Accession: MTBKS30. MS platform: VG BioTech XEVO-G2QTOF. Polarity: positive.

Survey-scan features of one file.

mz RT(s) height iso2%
319.874 50 4.5e3 -
282.816 50 1.5e3 -
390.913 50 1.3e3 -
448.743 50 1.2e3 -
532.704 51 1.3e3 -
151.951 51 6.5e3 -
280.819 51 2.5e3 -
331.876 51 1.0e3 -
306.950 51 1.5e3 -
153.948 51 8.7e2 -
181.961 51 3.6e3 -
208.972 51 1.4e3 -
165.966 51 1.4e3 -
219.028 51 1.2e3 -
222.988 51 1.7e4 -
247.912 51 2.5e3 -
112.895 51 2.4e3 -
224.986 51 2.3e3 -
195.977 51 1.4e3 -
212.851 51 6.5e3 -
214.849 51 1.3e3 -
114.893 51 1.3e3 -
321.845 51 1.0e3 -
104.107 51 1.1e4 -
175.118 51 1.9e3 -
185.032 51 9.6e3 8
209.956 51 1.8e3 -
167.021 51 1.4e3 -
383.845 51 1.1e3 -
173.128 51 8.9e2 -
174.895 52 3.6e3 -
261.927 52 1.5e3 -
304.152 52 1.2e3 -
397.860 52 1.0e3 -
134.044 52 3.4e3 -
120.065 52 1.6e3 -
304.148 52 1.4e3 -
336.947 52 9.6e2 -
147.076 52 1.1e4 -
223.971 52 1.4e3 -
160.096 52 1.3e3 -
130.049 52 3.0e4 -
214.058 52 3.1e3 -
298.992 52 1.0e3 -
84.044 52 2.5e3 -
186.016 53 8.9e2 -
102.055 53 2.5e3 -
148.060 53 2.2e4 -
176.102 53 3.5e3 -
159.076 53 7.1e3 -
115.086 53 1.0e3 -
298.991 53 9.9e2 -
98.984 54 2.5e3 -
202.954 54 1.1e3 -
118.086 54 9.8e2 -
138.054 55 2.1e4 1
202.950 55 2.2e3 -
116.070 56 6.0e3 -
157.048 56 1.0e3 -
263.016 56 9.4e2 -
147.074 56 1.6e3 -
490.177 56 1.6e3 -
193.070 56 2.5e3 -
261.036 56 2.2e3 -
275.993 56 1.8e3 -
129.054 56 1.4e3 -
147.065 56 1.0e3 -
139.038 56 1.0e3 -
381.079 56 3.9e4 -
396.036 56 1.7e3 -
85.028 56 1.4e3 -
111.044 56 1.1e3 -
383.079 56 3.8e3 -
127.038 56 3.5e3 -
145.049 56 1.5e3 -
325.111 56 1.5e3 -
158.117 56 8.9e2 -
382.082 57 5.3e3 -
262.092 57 6.3e3 -
246.097 57 9.3e3 -
442.155 57 1.7e3 -
226.070 57 1.0e3 -
319.218 57 9.0e2 -
264.107 57 1.0e4 -
84.044 57 5.8e3 -
177.039 57 3.0e3 -
244.081 57 6.4e3 -
141.018 57 2.7e3 -
82.028 57 1.9e3 -
347.145 57 1.4e3 -
345.128 57 1.3e3 -
128.106 57 9.4e3 -
100.039 57 1.5e3 -
347.140 57 9.5e2 -
95.012 58 1.8e3 -
365.105 58 1.1e3 -
129.018 58 9.3e2 -
129.110 58 8.5e2 -
70.065 58 1.1e3 -
142.086 58 3.0e3 -
147.076 58 8.6e2 -
174.076 58 8.6e2 -
302.063 58 3.8e3 -
300.047 58 1.1e3 -
396.030 58 8.7e2 -
162.021 58 1.8e3 -
308.090 59 5.3e4 7
179.048 59 6.9e3 -
233.059 59 2.1e3 -
283.201 59 3.1e3 -
460.202 59 1.2e3 -
118.086 59 3.1e3 -
228.123 59 2.1e3 -
72.080 59 8.7e2 -
346.046 59 1.9e3 -
142.122 60 5.5e4 -
143.125 60 5.6e3 -
383.085 62 1.0e3 -
205.950 65 1.5e3 -
381.072 66 8.6e2 -
277.971 66 2.1e3 -
322.968 67 1.0e3 -
309.093 69 1.2e3 -
230.989 69 8.5e2 -
95.013 70 1.1e3 -
141.018 70 1.9e3 -
177.039 70 2.0e3 -
118.086 72 2.4e3 -
157.012 74 9.2e2 -
139.002 74 1.7e3 -
128.106 77 7.8e3 -
70.065 78 1.1e3 -
142.086 78 2.3e3 -
150.058 80 1.3e3 -
262.092 80 2.2e3 18
244.082 80 3.6e3 -
82.029 81 9.8e2 -
302.065 81 9.7e2 -
246.092 82 1.2e3 -
162.021 83 2.4e3 -
264.110 83 1.2e3 -
233.059 83 3.1e3 7
308.091 84 6.5e4 6
179.048 84 9.0e3 -
84.044 87 2.8e3 -
347.143 87 9.9e2 -
302.063 87 2.4e3 -
246.097 87 3.9e3 -
264.108 87 3.8e3 -
393.981 90 9.2e2 -
111.007 90 1.2e3 -
147.028 90 8.9e2 -
393.986 90 1.2e3 -
139.002 90 3.0e3 -
157.013 90 1.3e3 -
129.018 91 4.0e3 -
393.979 91 9.5e2 -
141.959 102 9.6e2 -
158.961 102 1.0e3 -
130.050 103 9.7e2 -
142.122 105 5.9e4 -
228.123 106 3.3e3 -
101.023 106 1.6e3 -
165.055 107 9.5e2 -
182.081 107 1.3e3 -
138.091 108 1.0e3 -
121.065 108 3.5e3 -
307.083 109 1.3e3 -
86.060 111 1.8e3 -
226.039 112 8.6e2 -
268.104 112 2.5e3 -
132.102 112 8.6e3 -
86.096 112 1.9e3 -
308.093 115 1.1e3 -
152.057 115 1.6e3 -
308.090 116 1.0e3 -
355.100 116 1.0e3 -
355.105 117 1.4e3 -
201.131 119 1.2e3 -
193.072 119 8.8e2 -
200.128 120 1.1e4 -
140.107 120 1.5e3 -
163.039 121 6.5e3 -
201.130 121 1.2e3 -
355.103 121 2.6e3 -
163.086 121 1.1e3 -
168.102 123 1.1e3 -
151.075 123 3.0e3 -
538.132 125 1.0e3 -
538.125 125 9.9e2 -
271.074 127 1.8e3 -
184.133 127 1.4e3 -
158.961 131 1.7e3 -
355.102 131 9.9e2 -
193.071 131 1.1e3 -
251.140 133 1.1e4 1
166.086 136 1.7e4 -
120.080 136 9.3e3 -
121.083 137 1.0e3 -
197.079 139 1.2e3 -
100.075 139 1.0e3 -
197.081 140 1.3e3 -
220.118 145 3.1e3 -
251.139 146 1.7e4 2
517.135 148 5.5e3 -
296.149 148 1.0e3 -
273.060 148 8.5e2 -
163.039 148 3.3e3 -
691.189 148 3.3e3 -
355.102 149 2.8e3 -
341.067 149 9.4e2 -
499.123 149 1.5e3 -
515.119 149 2.3e3 -
709.198 149 2.1e3 -
337.092 150 1.3e3 -
707.181 150 9.8e2 -
235.144 150 1.1e3 -
705.168 150 1.3e3 -
515.114 151 1.6e3 -
206.043 153 1.2e3 -
408.015 158 9.8e2 -
449.039 159 9.9e2 -
179.033 159 3.0e3 -
762.110 159 1.2e3 -
353.086 160 2.2e3 -
1116.212 160 9.7e2 -
265.155 161 1.2e4 3
164.042 161 2.2e4 1
356.106 161 6.3e3 -
393.058 161 3.7e3 -
145.028 161 1.8e3 -
1117.209 161 1.6e3 -
495.231 161 1.1e3 -
325.090 161 9.3e2 -
177.054 161 1.1e3 -
163.038 161 2.0e5 -
325.095 161 1.0e3 -
515.120 161 8.6e2 -
499.127 162 1.4e3 -
337.091 162 3.8e3 4
400.159 162 1.5e3 -
355.102 162 3.5e4 -
400.164 162 1.3e3 -
1117.225 162 1.3e3 -
181.049 162 4.3e3 -
357.107 162 1.5e3 -
499.124 162 1.0e3 -
357.101 162 1.0e3 -
448.195 163 2.3e3 -
325.092 163 1.3e3 -
353.093 163 1.0e3 -
691.175 164 1.2e3 -
691.188 164 1.9e3 -
287.115 165 1.7e3 -
307.168 165 1.1e3 -
691.195 165 1.9e3 -
691.191 167 8.6e2 -
188.070 168 4.9e3 -
205.097 168 2.9e3 -
135.080 169 9.3e2 -
179.034 171 1.3e3 -
158.961 172 1.5e3 -
265.154 172 2.0e3 -
158.962 173 1.4e3 -
319.152 173 1.8e3 -
265.152 174 1.0e3 -
773.213 176 2.0e4 10
775.233 176 1.5e3 -
627.158 176 1.1e3 -
465.104 176 1.1e3 -
774.221 179 1.0e3 -
757.218 182 4.7e4 -
611.162 182 4.0e3 -
339.108 183 8.9e2 -
147.043 183 1.1e4 -
759.223 183 4.6e3 6
449.107 183 4.1e3 -
595.165 183 1.5e3 -
165.054 183 1.4e3 -
148.047 183 1.2e3 -
450.110 183 1.0e3 -
190.049 184 1.9e3 -
474.260 187 2.7e3 -
165.054 187 1.1e3 -
163.039 188 7.9e3 -
355.103 188 1.0e3 -
757.220 189 5.2e4 10
612.162 189 1.0e3 -
595.171 189 1.3e3 -
611.162 189 3.8e3 -
449.108 189 2.7e3 -
595.160 190 1.2e3 -
177.054 193 2.0e4 -
369.117 193 1.6e3 -
178.058 193 2.2e3 -
407.074 193 1.3e3 -
195.066 194 1.2e3 -
408.180 195 1.4e3 -
441.116 195 1.1e3 -
420.185 196 1.0e3 -
373.069 200 1.9e3 -
209.154 204 2.5e3 -
207.065 205 1.9e3 -
207.138 208 3.1e3 -
233.084 210 1.6e3 -
235.180 212 5.0e4 -
163.038 214 1.1e3 -
377.117 218 1.1e3 -
377.121 218 1.2e3 -
159.044 221 1.0e3 -
934.269 224 1.3e3 -
933.267 224 3.0e3 -
934.283 225 1.1e3 -
934.263 226 1.3e3 -
412.219 226 9.6e2 -
224.165 226 2.5e3 -
433.147 226 1.1e3 -
933.249 229 1.1e3 -
933.281 229 1.5e3 -
933.270 230 1.3e3 -
158.961 231 1.8e3 -
614.175 234 1.0e3 -
303.050 234 3.8e4 -
449.109 235 2.8e3 -
611.163 235 8.1e4 7
465.103 235 2.5e4 5
614.167 235 9.6e2 -
301.035 236 1.3e3 -
206.081 240 1.2e3 -
182.190 244 1.4e3 -
465.103 245 1.0e3 -
303.051 245 1.9e3 -
449.109 246 9.3e3 -
287.055 246 1.5e4 -
595.168 246 1.8e4 7
450.113 246 2.1e3 6
175.148 249 1.9e3 -
193.159 249 1.1e3 -
595.168 251 7.5e4 -
287.056 251 4.1e4 3
449.109 251 3.0e4 5
433.114 252 2.3e3 -
596.171 252 2.2e4 4
289.058 252 8.9e2 -
583.223 257 1.0e3 -
236.147 257 1.1e3 -
209.153 258 1.4e3 -
254.153 258 1.4e3 -
236.143 258 1.2e3 -
191.143 262 3.3e3 -
133.101 262 1.8e3 -
209.154 262 1.6e3 -
287.056 262 1.8e3 -
287.054 264 9.7e2 -
191.142 269 1.5e3 -
576.298 270 1.0e3 -
193.158 272 1.7e3 -
373.221 272 1.4e3 -
211.169 272 3.0e3 -
193.160 273 1.3e3 -
624.286 274 1.1e3 -
159.065 275 9.2e2 -
608.272 275 1.7e3 -
609.294 276 3.5e3 -
591.284 276 1.6e3 -
591.294 276 1.4e3 -
608.292 277 1.1e4 -
590.282 277 5.8e3 -
591.272 277 1.0e3 -
591.283 277 1.6e3 -
610.291 277 9.0e2 -
579.392 279 9.1e2 -
608.286 280 8.7e2 -
741.447 280 1.3e3 14
741.436 280 1.3e3 -
741.442 281 1.1e3 -
737.329 283 9.7e2 -
407.258 283 1.1e3 -
551.232 283 1.1e3 -
191.143 284 1.7e3 -
439.198 285 8.7e2 -
457.210 285 1.5e3 -
169.086 288 2.3e3 -
606.276 289 1.7e3 -
438.195 289 1.6e3 -
624.286 289 1.2e3 -
592.296 292 1.4e3 -
158.961 292 1.3e3 -
460.226 292 1.2e3 -
459.224 292 6.3e3 -
211.169 292 3.5e3 -
460.219 292 1.1e3 -
460.236 293 9.6e2 -
193.159 293 1.8e3 -
497.177 293 9.0e2 -
158.960 293 1.3e3 -
158.962 298 1.1e3 -
111.020 298 1.0e3 -
810.350 298 6.0e3 10
169.086 299 1.4e3 -
